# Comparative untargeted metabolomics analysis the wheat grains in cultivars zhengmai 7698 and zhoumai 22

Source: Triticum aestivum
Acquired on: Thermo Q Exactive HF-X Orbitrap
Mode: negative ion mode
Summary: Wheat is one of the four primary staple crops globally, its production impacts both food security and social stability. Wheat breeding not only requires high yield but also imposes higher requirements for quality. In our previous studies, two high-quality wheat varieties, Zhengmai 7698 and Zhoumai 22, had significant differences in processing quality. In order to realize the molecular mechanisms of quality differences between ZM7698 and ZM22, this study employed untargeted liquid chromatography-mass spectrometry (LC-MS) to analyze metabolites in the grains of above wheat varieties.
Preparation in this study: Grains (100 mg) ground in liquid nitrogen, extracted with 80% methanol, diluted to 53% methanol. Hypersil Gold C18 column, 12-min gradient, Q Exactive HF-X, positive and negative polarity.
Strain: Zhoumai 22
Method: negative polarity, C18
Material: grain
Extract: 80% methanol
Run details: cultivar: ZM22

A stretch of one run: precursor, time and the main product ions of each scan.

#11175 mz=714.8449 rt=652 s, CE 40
mzs: [255.233,152.995,78.958,300.983,458.269,712.196,96.969,255.201]
intensities: [999,336,329,121,48,45,34,26]

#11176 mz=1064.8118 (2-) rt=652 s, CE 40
mzs: [301.005,221.118,205.159,711.143,222.120,333.171,397.896,540.894,393.089,420.405,396.013,540.794,238.957]
intensities: [999,566,458,320,266,244,235,214,208,208,200,195,190]

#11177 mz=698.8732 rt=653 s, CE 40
mzs: [300.989,374.297,75.008,118.051,557.187,53.962,596.754,133.107,237.009,181.865,68.887]
intensities: [999,354,248,192,144,144,140,136,126,121,113]

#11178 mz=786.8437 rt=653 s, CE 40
mzs: [300.975,301.016,711.003,710.875,231.289,267.252,105.113]
intensities: [999,364,331,220,172,171,159]

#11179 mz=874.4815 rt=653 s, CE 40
mzs: [300.985,710.884,765.125,576.271,600.764,94.019]
intensities: [999,328,153,140,125,123]

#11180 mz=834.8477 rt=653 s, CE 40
mzs: [300.998,712.123,712.002,754.935,819.813,523.951,385.733]
intensities: [999,241,221,204,192,191,191]

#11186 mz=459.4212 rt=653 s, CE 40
mzs: [459.421,300.970,301.013,255.236,417.415,51.046,112.985,323.226,152.997,184.857,323.309,51.049,449.652,254.889,78.959,237.986,202.997,241.948]
intensities: [999,91,81,65,51,38,32,32,20,20,19,19,18,17,16,16,15,15]

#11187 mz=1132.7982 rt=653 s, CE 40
mzs: [300.986,710.061,890.141,710.183]
intensities: [999,243,137,131]

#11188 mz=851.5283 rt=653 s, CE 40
mzs: [300.995,78.959,648.254,139.143,271.232,72.097,539.555,76.091,229.199]
intensities: [999,269,229,204,181,176,173,168,163]

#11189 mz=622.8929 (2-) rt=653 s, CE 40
mzs: [301.006,300.962,710.236,348.040,440.300,136.570]
intensities: [999,431,340,189,186,172]

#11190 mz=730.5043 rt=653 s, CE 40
mzs: [300.982,255.234,152.997,710.032,78.958,110.149,481.554,365.013,551.378,579.763,66.961,128.922,112.896]
intensities: [999,709,258,225,203,170,155,146,140,137,135,134,129]

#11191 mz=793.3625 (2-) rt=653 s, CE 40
mzs: [300.991,112.985,710.181,384.933,225.006,248.961,316.947,230.432,454.350,582.392,1133.368,159.231,166.352,149.363]
intensities: [999,582,344,229,211,158,147,142,141,138,129,125,116,113]

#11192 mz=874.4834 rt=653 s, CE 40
mzs: [300.976,221.759,301.037,279.241]
intensities: [999,640,437,295]

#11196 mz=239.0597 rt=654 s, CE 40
mzs: [223.028,102.956,91.021,74.990,112.985,222.993]
intensities: [999,543,73,53,46,28]

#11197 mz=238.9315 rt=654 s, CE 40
mzs: [223.028,102.956,91.021,74.990,112.985,149.010,206.997]
intensities: [999,589,70,61,49,40,20]

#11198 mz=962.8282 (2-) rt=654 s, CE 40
mzs: [214.479,300.975,301.014,1559.761,925.482,710.817,159.286,179.321,191.473,188.939,1264.649,179.627,255.625,195.021,480.253,150.993,172.308,133.765]
intensities: [999,191,138,85,77,76,71,71,69,68,68,66,66,66,65,63,60,60]

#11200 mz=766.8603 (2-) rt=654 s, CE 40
mzs: [279.233,301.000,711.279,711.136,307.262,152.995,847.783,262.973,133.950,669.967]
intensities: [999,909,220,201,169,121,103,100,99,98]

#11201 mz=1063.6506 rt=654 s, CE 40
mzs: [1063.653,300.975,301.009,226.874,83.888]
intensities: [999,451,300,238,174]

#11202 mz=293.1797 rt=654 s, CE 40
mzs: [293.179,96.959,89.023,214.105,157.011,221.157,272.999,252.992,112.985,216.991,251.208,190.162,61.016]
intensities: [999,646,609,493,381,65,64,59,47,38,36,32,28]

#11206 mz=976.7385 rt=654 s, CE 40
mzs: [279.233,976.738,255.233,78.958,300.998,152.996,307.255,707.974,550.694,438.468]
intensities: [999,749,426,235,183,64,38,38,36,36]

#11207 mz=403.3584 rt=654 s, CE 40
mzs: [403.358,361.348,81.033,301.007,359.375,122.038,130.945]
intensities: [999,62,17,11,8,8,6]

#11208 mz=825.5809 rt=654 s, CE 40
mzs: [300.972,301.015,710.476,671.009,293.127,521.489]
intensities: [999,625,483,278,229,222]

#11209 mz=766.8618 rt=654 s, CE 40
mzs: [300.971,301.015,711.253,279.236,229.768,187.112,493.872]
intensities: [999,739,567,493,224,205,175]

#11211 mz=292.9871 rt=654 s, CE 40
mzs: [96.959,89.023,157.011,252.992,236.109,220.150,292.986,185.005,216.993]
intensities: [999,975,631,80,77,69,66,66,64]

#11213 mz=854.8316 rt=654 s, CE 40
mzs: [301.003,711.003,300.961,711.137,350.855,365.893,606.321,60.058]
intensities: [999,442,391,311,264,221,215,181]

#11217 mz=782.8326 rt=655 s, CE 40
mzs: [300.999,709.549,255.234,768.812,636.035,152.996,229.202,97.009,58.004]
intensities: [999,352,285,140,136,132,128,117,115]

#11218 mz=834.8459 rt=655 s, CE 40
mzs: [300.991,404.832,77.046,468.349,176.195,441.804,224.167,643.900,117.105,431.408]
intensities: [999,190,185,181,179,172,171,170,159,156]

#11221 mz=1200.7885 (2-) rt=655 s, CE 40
mzs: [301.004,300.962,710.656,1577.071,192.261,772.527]
intensities: [999,270,233,166,138,132]

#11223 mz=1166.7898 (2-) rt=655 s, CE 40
mzs: [300.991,711.268,1359.734,306.270,739.678,942.069,828.387,333.990]
intensities: [999,332,225,194,180,180,174,164]

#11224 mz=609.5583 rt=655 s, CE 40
mzs: [301.005,383.983,178.131,75.058,55.994]
intensities: [999,510,464,460,442]

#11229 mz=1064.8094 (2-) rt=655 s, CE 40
mzs: [213.986,300.974,301.016,331.655,415.740,164.141]
intensities: [999,152,102,59,52,51]

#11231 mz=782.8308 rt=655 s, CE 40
mzs: [300.971,301.015,710.745,255.236,530.028,245.032,273.000,127.170,85.956]
intensities: [999,712,424,401,294,284,274,273,270]

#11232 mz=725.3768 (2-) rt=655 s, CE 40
mzs: [112.985,300.989,316.947,248.961,711.208,384.936,282.928,783.550,1330.847,393.764,135.982]
intensities: [999,759,512,298,193,186,138,123,119,115,104]

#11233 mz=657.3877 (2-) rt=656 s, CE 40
mzs: [112.984,301.004,316.949,248.961,714.506,300.962,180.972,384.939,714.362,145.047,433.685,109.095,723.604,106.906,186.652]
intensities: [999,814,458,454,227,210,164,158,153,94,89,87,81,77,75]

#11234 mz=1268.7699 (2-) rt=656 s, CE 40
mzs: [300.994,713.551,713.678,752.856,1639.519,398.241,300.881,768.627,512.478]
intensities: [999,185,117,97,96,95,94,90,87]

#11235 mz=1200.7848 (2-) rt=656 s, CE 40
mzs: [214.109,300.991,333.276,694.517,632.676,966.826]
intensities: [999,320,75,74,67,66]

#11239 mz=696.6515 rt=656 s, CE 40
mzs: [696.653,351.367,300.979,397.373,255.236,88.007,221.823,660.553,91.010,115.151,104.013]
intensities: [999,285,154,120,117,103,101,96,87,85,78]

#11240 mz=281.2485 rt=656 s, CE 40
mzs: [281.248,240.991,102.956,261.001,128.070]
intensities: [999,19,8,7,5]

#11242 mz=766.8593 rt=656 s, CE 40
mzs: [300.976,710.380,279.235,301.018,437.872,686.841,662.888,331.854,113.020]
intensities: [999,435,307,227,204,177,160,156,140]

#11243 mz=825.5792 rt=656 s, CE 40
mzs: [300.983,712.141,64.919,182.225,91.885,162.808]
intensities: [999,338,109,108,103,89]

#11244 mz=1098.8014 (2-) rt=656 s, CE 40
mzs: [300.980,710.920,1503.101,388.383,265.869]
intensities: [999,270,150,139,114]

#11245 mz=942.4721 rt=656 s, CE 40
mzs: [300.991,710.841,536.821,226.074,221.946]
intensities: [999,192,172,149,143]

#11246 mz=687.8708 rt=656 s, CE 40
mzs: [301.010,300.967,274.084,397.260,139.844]
intensities: [999,619,277,264,246]

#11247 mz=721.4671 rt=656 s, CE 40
mzs: [301.013,221.757,78.958,255.236,300.968,498.406,254.109]
intensities: [999,978,884,847,754,484,453]

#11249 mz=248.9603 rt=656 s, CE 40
mzs: [112.985,180.973]
intensities: [999,34]

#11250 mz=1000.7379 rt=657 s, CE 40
mzs: [279.233,1000.742,214.767,300.987,78.959,505.725,311.171,80.977,547.849,360.665]
intensities: [999,751,700,206,164,68,60,57,53,50]

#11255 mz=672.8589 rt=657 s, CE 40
mzs: [214.331,300.996,224.536,155.888,86.751,281.510,139.229,79.993]
intensities: [999,321,98,85,78,76,71,70]

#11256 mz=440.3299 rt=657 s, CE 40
mzs: [440.330,301.003,163.076,177.093,162.069,300.961,232.926]
intensities: [999,433,276,193,191,69,51]

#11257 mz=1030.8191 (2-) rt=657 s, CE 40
mzs: [214.312,300.976,214.291,187.185,489.215,164.905,187.611,403.865,152.496]
intensities: [999,201,111,67,65,64,62,60,59]

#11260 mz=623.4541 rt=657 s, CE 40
mzs: [300.974,623.463,255.235,301.016,267.201,293.180,242.272]
intensities: [999,536,507,450,315,263,227]

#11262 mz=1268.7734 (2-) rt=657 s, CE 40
mzs: [215.582,300.977,215.607,231.143,181.542,427.356]
intensities: [999,232,212,129,103,99]

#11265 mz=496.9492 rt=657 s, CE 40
mzs: [157.012,89.023,301.012,300.969,292.991,112.985,225.003,107.890]
intensities: [999,692,586,505,393,255,164,139]

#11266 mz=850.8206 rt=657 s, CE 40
mzs: [213.908,213.882,301.005,552.218,362.016,237.002,161.061,312.355,169.077,287.822,71.928]
intensities: [999,982,338,148,143,128,123,120,120,115,101]

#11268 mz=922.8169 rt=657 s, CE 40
mzs: [301.010,300.968,709.918,69.762,150.665,111.634,86.171,69.757]
intensities: [999,586,520,316,221,212,202,181]

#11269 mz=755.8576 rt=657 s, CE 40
mzs: [300.988,221.751,118.735,208.551,217.042,164.519,66.618,56.103]
intensities: [999,608,271,268,255,239,231,230]

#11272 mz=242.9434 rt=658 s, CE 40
mzs: [174.955,146.960,118.965,213.803,160.978,174.931]
intensities: [999,713,159,142,27,25]

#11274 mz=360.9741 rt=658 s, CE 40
mzs: [89.023,157.011,300.993,112.986,293.184,225.001,292.988,204.849]
intensities: [999,984,592,218,169,117,61,56]

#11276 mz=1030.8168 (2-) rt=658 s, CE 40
mzs: [215.117,215.091,301.007,479.050,585.391,368.068,159.235,733.830,576.123,309.406]
intensities: [999,798,340,187,180,163,160,159,151,149]

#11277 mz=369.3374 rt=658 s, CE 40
mzs: [369.338,164.928,300.975,232.917,301.016,323.337,112.985,136.932,328.985,83.050,174.956,102.881,191.824,101.118]
intensities: [999,141,121,86,73,69,68,64,51,49,48,38,36,35]

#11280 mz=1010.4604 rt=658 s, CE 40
mzs: [301.004,221.756,300.950,712.043,467.799,287.993,319.028,295.258]
intensities: [999,517,467,353,327,273,262,239]

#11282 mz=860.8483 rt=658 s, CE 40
mzs: [214.993,300.986,214.967,478.122,301.024,429.023]
intensities: [999,389,355,109,103,102]

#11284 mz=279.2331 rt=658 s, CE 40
mzs: [279.233,238.996,259.004,218.990,59.013,182.017,154.063,180.153,90.011]
intensities: [999,15,12,10,7,6,6,5,5]

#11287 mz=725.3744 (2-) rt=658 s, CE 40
mzs: [300.990,112.985,316.949,248.961,710.866,384.936,147.674,300.960,551.947,232.843]
intensities: [999,931,463,323,263,174,130,127,126,121]
